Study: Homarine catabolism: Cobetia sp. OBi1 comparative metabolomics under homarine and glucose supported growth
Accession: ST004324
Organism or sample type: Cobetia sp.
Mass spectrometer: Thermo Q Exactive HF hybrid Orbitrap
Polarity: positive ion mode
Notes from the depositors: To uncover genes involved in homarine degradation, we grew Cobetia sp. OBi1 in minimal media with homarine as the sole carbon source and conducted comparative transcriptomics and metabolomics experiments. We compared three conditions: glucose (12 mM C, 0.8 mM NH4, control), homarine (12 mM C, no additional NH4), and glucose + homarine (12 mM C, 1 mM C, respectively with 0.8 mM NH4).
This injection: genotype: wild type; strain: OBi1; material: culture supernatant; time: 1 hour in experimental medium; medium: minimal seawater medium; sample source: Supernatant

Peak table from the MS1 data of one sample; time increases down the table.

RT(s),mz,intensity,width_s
295,294.207,3.5e4,16
295,192.945,3.2e4,8
296,256.264,1.0e5,55
296,123.941,4.3e4,34
296,138.067,3.2e4,26
296,187.087,2.4e4,12
296,164.137,2.4e4,10
296,243.207,2.3e4,10
296,273.976,2.2e4,4
296,82.066,1.9e4,9
296,75.094,1.8e4,9
297,246.243,4.3e4,44
297,251.985,3.7e4,75
297,256.166,3.6e4,57
297,368.048,3.3e4,17
297,96.065,3.1e4,5
297,140.107,2.8e4,32
297,243.055,2.7e4,19
297,148.994,2.5e4,11
297,186.186,2.1e4,6
298,119.061,1.2e5,35
298,178.079,3.7e4,12
298,208.170,3.2e4,23
298,126.078,3.1e4,15
298,84.058,3.1e4,117
298,332.186,2.8e4,27
298,98.057,5.0e4,18
298,225.030,4.5e4,40
298,190.144,4.5e4,23
298,384.359,2.1e4,6
298,208.919,1.9e4,8
299,492.325,1.0e5,222
299,336.327,8.6e4,119
299,141.984,3.1e4,27
299,172.153,3.0e4,14
300,100.040,6.9e4,28
300,224.100,4.5e4,140
300,150.085,3.7e4,15
300,216.033,2.3e4,4
300,413.988,2.3e4,12
300,272.259,2.1e4,9
300,330.264,1.9e4,7
301,201.066,3.9e4,32
301,186.113,3.6e4,20
301,318.301,2.5e4,9
301,384.022,2.3e4,7
301,162.009,2.0e4,7
301,162.103,2.0e4,6
301,135.067,1.9e4,7
302,105.045,8.4e4,19
302,135.097,7.2e4,5
302,133.084,4.2e4,12
302,184.003,2.3e4,16
303,223.977,1.3e5,64
303,153.077,2.3e4,10
303,295.128,2.2e4,13
303,84.081,2.0e4,6
304,134.090,7.2e4,7
304,191.045,4.1e4,17
304,167.093,3.0e4,5
304,193.061,2.6e4,18
304,167.107,2.3e4,12
304,153.091,2.3e4,11
304,143.082,2.2e4,9
305,135.097,8.0e4,13
305,282.280,1.9e4,9
306,155.045,3.4e4,27
306,156.029,2.7e4,14
306,214.984,2.5e4,7
306,262.238,2.3e4,7
306,164.107,2.0e4,5
307,97.065,3.3e4,16
307,168.066,2.8e4,14
307,151.092,2.5e4,9
307,126.078,2.5e4,18
307,202.217,2.3e4,6
308,241.111,1.2e5,147
308,127.051,1.1e5,31
308,114.067,6.4e4,31
308,161.096,6.2e4,118
308,220.118,3.6e4,16
308,112.040,2.5e4,17
308,198.185,1.8e4,9
308,327.206,1.1e5,18
308,216.066,7.7e4,27
308,189.135,3.9e4,14
308,181.061,2.5e4,24
308,148.040,2.3e4,23
308,198.113,2.0e4,13
309,143.084,1.5e5,5
309,128.131,1.1e5,9
309,257.153,9.2e4,22
309,217.061,6.8e4,24
309,384.404,4.8e4,23
309,215.045,4.3e4,26
309,334.311,3.2e4,21
309,204.124,3.1e4,24
309,406.042,3.1e4,15
309,279.020,2.9e4,17
309,384.359,2.7e4,8
309,399.359,2.4e4,6
309,169.098,2.0e4,10
310,279.060,3.3e4,28
310,177.114,3.1e4,22
310,186.197,2.9e4,17
310,182.118,2.1e4,7
310,235.081,2.0e4,8
311,164.054,7.4e4,19
311,167.045,7.3e4,21
311,164.137,4.0e4,14
311,302.306,4.0e4,16
311,681.485,2.7e4,4
311,129.103,2.0e4,7
311,133.076,1.9e4,5
311,240.066,1.9e4,4
312,166.050,5.5e4,34
312,158.118,5.1e4,25
312,286.118,4.0e4,21
312,195.123,3.6e4,23
312,202.108,3.1e4,27
312,181.015,3.0e4,22
312,169.061,2.6e4,12
312,126.103,2.5e4,23
312,236.074,1.9e4,6
312,147.081,1.9e4,8
313,166.087,8.0e4,26
313,300.159,6.3e4,21
313,343.174,4.0e4,25
313,245.096,3.4e4,37
313,145.080,2.6e4,22
313,125.060,2.0e4,10
314,145.097,5.7e4,26
314,180.982,2.4e4,13
315,158.097,5.5e4,19
315,163.098,4.3e4,28
315,297.042,3.8e4,8
315,207.124,3.6e4,33
315,144.084,3.2e4,8
315,95.019,3.1e4,8
315,428.276,2.7e4,12
315,149.060,2.3e4,10
316,127.125,5.8e4,9
316,182.103,3.6e4,13
316,165.076,3.2e4,9
316,186.186,2.9e4,16
316,128.082,2.7e4,8
317,314.092,4.6e4,21
317,175.140,3.8e4,13
317,316.285,3.3e4,26
317,412.236,2.8e4,10
317,226.108,2.3e4,16
318,114.055,1.0e5,78
318,90.056,2.4e4,6
318,243.207,2.1e4,7
318,449.338,3.7e4,13
318,191.111,3.4e4,32
319,96.056,6.8e4,31
319,173.131,6.1e4,16
319,383.114,3.6e4,10
319,220.170,3.2e4,17
319,138.092,2.9e4,29
320,87.092,1.5e5,214
320,340.268,5.9e4,86
320,298.163,5.6e4,12
320,511.070,4.0e4,14
320,99.092,3.9e4,12
320,273.254,3.3e4,14
320,79.042,3.1e4,18
320,103.087,3.0e4,30
320,95.050,2.9e4,37
320,134.097,2.2e4,5
321,98.097,1.1e5,153
321,376.141,1.0e5,97
321,125.091,6.7e4,15
321,323.057,6.2e4,4
321,310.045,3.2e4,13
321,121.029,3.1e4,124
321,134.072,2.7e4,31
321,100.088,2.4e4,9
322,375.157,4.5e4,24
322,244.191,4.3e4,63
322,189.114,3.9e4,5
322,151.087,3.9e4,36
322,158.166,3.8e4,14
322,96.077,3.8e4,11
323,141.507,8.0e4,8
323,340.084,7.7e4,16
323,181.109,5.5e4,18
323,194.998,4.2e4,16
323,515.162,4.1e4,15
323,279.160,4.0e4,25
323,65.027,3.8e4,18
323,126.055,3.6e4,36
324,166.073,7.4e4,31
324,288.290,5.9e4,12
324,396.395,5.6e4,24
324,436.343,5.2e4,18
324,138.103,4.5e4,13
324,117.111,3.0e4,6
325,225.033,1.0e5,30
